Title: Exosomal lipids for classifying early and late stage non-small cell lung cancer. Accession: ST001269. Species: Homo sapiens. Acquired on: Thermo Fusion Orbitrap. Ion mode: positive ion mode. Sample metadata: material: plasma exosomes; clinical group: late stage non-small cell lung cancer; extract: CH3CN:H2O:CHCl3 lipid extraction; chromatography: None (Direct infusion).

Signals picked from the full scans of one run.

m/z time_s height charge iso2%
848.770 58 6.0e5 - -
548.504 58 2.7e5 - -
583.470 63 6.3e4 - -
553.459 63 5.8e4 - -
516.302 63 5.2e4 - -
310.201 63 5.1e4 - -
560.328 63 4.6e4 - -
281.211 63 4.3e4 - -
693.484 63 4.1e4 - -
247.169 63 4.0e4 - -
275.162 69 5.1e4 - -
195.138 69 4.9e4 - -
267.195 69 4.4e4 - -
741.708 69 4.1e4 - -
676.864 74 7.5e4 - -
368.883 74 5.0e4 - -
540.889 80 9.9e4 - -
573.161 80 4.1e4 - -
422.882 85 6.3e4 - -
583.879 85 5.7e4 - -
515.891 85 5.6e4 - -
431.917 85 5.3e4 - -
530.861 85 5.1e4 - -
548.828 85 5.0e4 - -
709.136 85 4.9e4 - -
494.829 85 4.9e4 - -
499.905 85 4.7e4 - -
684.803 85 4.6e4 - -
426.311 85 4.5e4 - -
404.915 85 4.5e4 - -
628.859 85 4.2e4 - -
651.866 85 3.6e4 - -
472.902 90 7.4e4 2 -
598.848 90 6.4e4 - -
567.892 90 5.7e4 - -
410.856 90 5.4e4 - -
750.793 90 4.9e4 - -
698.791 90 4.2e4 - -
560.872 90 3.9e4 - -
204.084 90 3.8e4 - -
465.218 90 3.7e4 - -
744.852 90 3.4e4 - -
219.174 96 1.7e6 1 -
193.122 96 1.2e6 1 -
195.102 96 1.1e6 - -
221.154 96 6.1e5 - -
905.836 96 2.5e5 - -
369.384 96 8.3e4 - -
225.112 96 6.9e4 - -
237.148 96 6.9e4 - -
241.143 96 6.8e4 - -
217.084 96 6.5e4 - -
269.175 96 6.2e4 - -
269.138 96 6.1e4 - -
233.154 96 6.1e4 - -
478.844 96 5.8e4 - -
630.804 96 5.3e4 - -
666.836 96 4.9e4 - -
203.143 96 4.5e4 - -
237.185 96 4.1e4 - -
692.625 96 3.3e4 - -
529.462 101 3.5e5 1 -
694.496 101 1.6e5 1 -
578.514 101 9.6e4 - -
582.465 101 9.5e4 - -
271.154 101 8.7e4 - -
299.185 101 8.5e4 - -
404.329 101 8.1e4 - -
328.248 101 8.0e4 - -
792.606 101 5.8e4 - -
253.143 101 5.2e4 - -
480.841 101 5.0e4 - -
267.159 101 5.0e4 - -
204.093 101 3.6e4 - -
205.097 118 1.3e3 - -
214.065 118 1.0e3 - -
205.101 124 2.9e3 - -
215.073 124 1.6e3 - -
202.079 129 3.6e3 - -
203.087 129 8.7e2 - -
548.504 147 9.9e5 - -
554.463 147 8.3e4 - -
604.566 147 7.0e4 - -
883.764 147 6.9e4 - -
255.159 147 6.3e4 - -
614.819 147 5.8e4 - -
664.603 147 4.2e4 - -
877.805 152 6.5e5 - -
193.122 152 3.6e5 - -
879.820 152 2.0e5 - -
903.811 152 5.9e4 - -
894.703 152 4.8e4 - -
888.802 152 4.5e4 - -
692.625 152 4.2e4 - -
310.239 152 4.1e4 - -
537.169 152 4.1e4 - -
766.575 152 4.1e4 - -
239.128 152 4.0e4 - -
409.312 152 3.7e4 - -
815.700 152 3.6e4 - -
